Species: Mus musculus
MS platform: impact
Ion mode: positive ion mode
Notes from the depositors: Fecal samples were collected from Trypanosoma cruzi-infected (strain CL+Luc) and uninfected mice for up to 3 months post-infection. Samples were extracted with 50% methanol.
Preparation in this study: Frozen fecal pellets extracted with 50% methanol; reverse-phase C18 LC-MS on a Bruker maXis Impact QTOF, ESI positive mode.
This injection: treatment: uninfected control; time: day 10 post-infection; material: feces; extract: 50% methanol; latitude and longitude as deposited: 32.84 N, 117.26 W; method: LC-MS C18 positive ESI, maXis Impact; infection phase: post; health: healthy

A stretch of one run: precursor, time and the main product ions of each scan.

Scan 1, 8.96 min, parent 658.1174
87.0506,36|89.0671,46|99.0872,45|115.0815,34|
117.0970,100|133.0918,96|144.0838,24|157.1269,31|
175.1375,74|177.1172,31|233.1772,30|349.1865,22|
371.2443,24|389.2553,48|393.2127,25|419.2623,26|
433.2753,28|447.2946,46|477.2972,29|505.3357,63|
521.3367,25|563.3729,31|607.4020,22|621.4254,33|
637.4170,26|653.4158,24|654.7590,24|655.0894,36|
655.3913,31|655.4301,36

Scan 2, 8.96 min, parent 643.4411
87.0512,31|89.0663,47|99.0876,41|115.0813,35|
117.0965,100|133.0916,65|157.1280,35|175.1376,67|
177.1184,26|233.1768,21|377.2168,22|389.2501,24|
391.2364,22|405.2529,24|421.2452,24|435.2590,22|
447.2913,41|491.3156,21|493.3004,34|505.3358,29|
521.3301,22|535.3417,24|549.3533,23|565.3551,25|
579.3718,23|609.3920,25|621.4185,31|623.3964,23|
637.4153,34|640.0867,29|640.4194,67|640.7626,22|
641.4345,28

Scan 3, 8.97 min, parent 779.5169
81.0375,1|87.0508,1|99.0865,3|103.0443,3|
115.0819,2|117.0970,7|157.1109,2|157.1271,3|
161.0861,1|175.1382,6|179.1017,2|186.1287,3|
215.1503,2|233.1769,3|313.2011,2|331.2136,2|
371.2453,1|375.2026,2|389.2550,4|433.2442,2|
447.2968,4|448.2977,1|491.2832,3|505.3368,3|
506.3365,1|549.3252,3|563.3806,2|607.3717,3|
621.4197,2|665.4086,3|666.4115,2|679.4590,1|
723.4568,3|724.4535,1|777.5442,1|779.5175,100

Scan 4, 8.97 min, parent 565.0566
81.0395,22|89.0663,18|117.0964,59|133.0905,41|
151.0895,26|157.1086,47|175.1371,49|233.1799,28|
282.2814,21|310.3147,30|313.2022,21|319.1783,32|
331.2092,49|371.2431,31|380.2546,20|389.2539,100|
390.2633,31|403.2496,18|432.2717,29|432.7798,23|
435.2657,36|445.2746,20|447.2927,100|448.2964,32|
490.3115,29|503.3163,21|505.3359,76|551.3442,44|
562.0372,23|563.3820,53

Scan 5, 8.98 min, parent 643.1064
87.0511,42|89.0661,40|99.0870,33|115.0805,29|
117.0965,100|133.0914,66|157.1267,26|175.1375,52|
177.1179,42|233.1776,22|349.1860,23|389.2532,41|
393.2091,23|405.2476,21|433.2740,20|437.2402,23|
447.2936,48|491.3146,24|495.2822,19|505.3348,45|
535.3447,19|563.3811,29|607.3997,19|621.4246,18|
637.4158,18|639.3972,20|640.0825,32|640.4226,25|
640.7570,20

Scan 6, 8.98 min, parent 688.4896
81.0377,12|87.0513,18|99.0863,29|108.0926,17|
115.0818,30|117.0972,100|133.0918,17|137.1119,11|
157.1093,14|157.1279,35|175.1384,69|176.1421,13|
186.1303,15|233.1791,43|255.1600,14|313.2036,28|
331.2134,33|371.2426,20|389.2553,78|390.2626,17|
429.2841,18|447.2950,91|448.3008,19|503.3199,15|
505.3356,81|506.3381,17|561.3632,10|563.3802,55|
564.3794,19|586.3613,11|621.4189,39|622.4235,14|
679.4578,47|680.4589,12|685.4088,13|686.4484,13

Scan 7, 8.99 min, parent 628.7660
87.0514,51|89.0679,39|103.0459,53|115.0820,54|
117.0965,100|133.0907,83|157.1266,51|175.1386,95|
177.1184,65|233.1789,48|361.2204,33|389.2530,66|
391.2371,33|405.2473,36|419.2645,38|433.2817,32|
447.2962,78|463.2906,36|477.3105,38|505.3378,50|
521.3357,33|563.3739,41|565.3565,33|579.3721,33|
593.3843,39|609.3885,32|621.4185,36|623.4019,35|
625.4050,60|625.7457,58|626.0742,34|626.4170,42

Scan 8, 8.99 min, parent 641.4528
89.0650,42|99.0875,39|115.0812,49|117.0972,93|
133.0919,71|157.1270,31|175.1385,100|177.1175,51|
221.1418,27|233.1794,56|331.2118,40|349.1836,25|
371.2413,26|375.2267,33|389.2543,61|404.2471,29|
433.2750,33|437.2405,40|447.2943,65|491.3185,46|
491.8032,25|495.2782,27|505.3367,54|563.3811,44|
609.3797,29|611.3656,29|621.4208,32|638.3867,42|
639.4061,77|639.6659,27

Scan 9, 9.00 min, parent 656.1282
87.0517,19|89.0668,24|99.0867,27|115.0818,25|
117.0975,100|133.0920,35|157.1103,23|157.1273,29|
166.0959,23|175.1364,52|177.1167,37|233.1789,28|
313.2029,21|331.2143,23|389.2534,54|390.2534,16|
426.2532,17|447.2952,66|448.2970,17|455.2802,30|
481.2647,24|484.2970,17|505.3363,65|513.3190,24|
539.3072,30|563.3797,45|564.3815,16|597.3450,27|
600.3824,26|621.4193,29|630.0839,25|630.4164,27|
654.0895,56|654.4250,68

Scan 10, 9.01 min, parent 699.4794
81.0386,1|87.0510,1|99.0866,2|115.0815,1|
117.0965,7|133.0911,1|157.1091,3|157.1270,2|
175.1377,4|186.1296,2|215.1521,1|233.1803,2|
255.1620,1|291.2221,1|313.2028,3|331.2126,3|
371.2418,1|389.2544,6|390.2574,2|445.2796,1|
447.2953,7|448.2999,2|503.3216,1|505.3383,6|
506.3406,2|545.3685,1|561.3660,1|563.3774,5|
564.3830,2|621.4190,5|622.4234,1|679.4604,4|
680.4630,1|699.4795,100

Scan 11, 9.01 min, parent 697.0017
81.0379,10|87.0502,14|99.0866,22|108.0920,17|
115.0806,28|117.0966,100|157.1100,25|157.1264,33|
175.1376,72|176.1420,11|186.1287,29|215.1484,11|
233.1798,43|313.2029,27|331.2130,35|371.2448,19|
389.2545,88|390.2549,13|429.2846,11|447.2951,95|
448.2987,28|487.3254,12|503.3201,12|505.3369,89|
506.3411,21|563.3771,74|564.3825,24|621.4193,64|
622.4207,23|677.4454,11|679.4630,40|680.4631,11|
693.4488,27|693.7907,37|694.1216,23|694.4564,15

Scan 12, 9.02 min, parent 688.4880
87.0513,23|89.0661,14|99.0864,22|101.1037,10|
108.0930,20|115.0809,35|117.0967,100|118.1003,9|
133.0909,20|137.1119,11|157.1090,15|157.1272,30|
175.1376,84|177.1174,16|233.1807,35|291.2220,17|
313.2026,30|331.2130,25|371.2464,15|387.2356,11|
389.2549,68|390.2626,13|429.2821,18|447.2959,87|
448.2972,19|503.3239,10|505.3364,77|506.3392,22|
563.3766,46|564.3795,18|621.4200,41|622.4195,22|
679.4630,38|680.4661,13|685.4599,14|686.4521,11
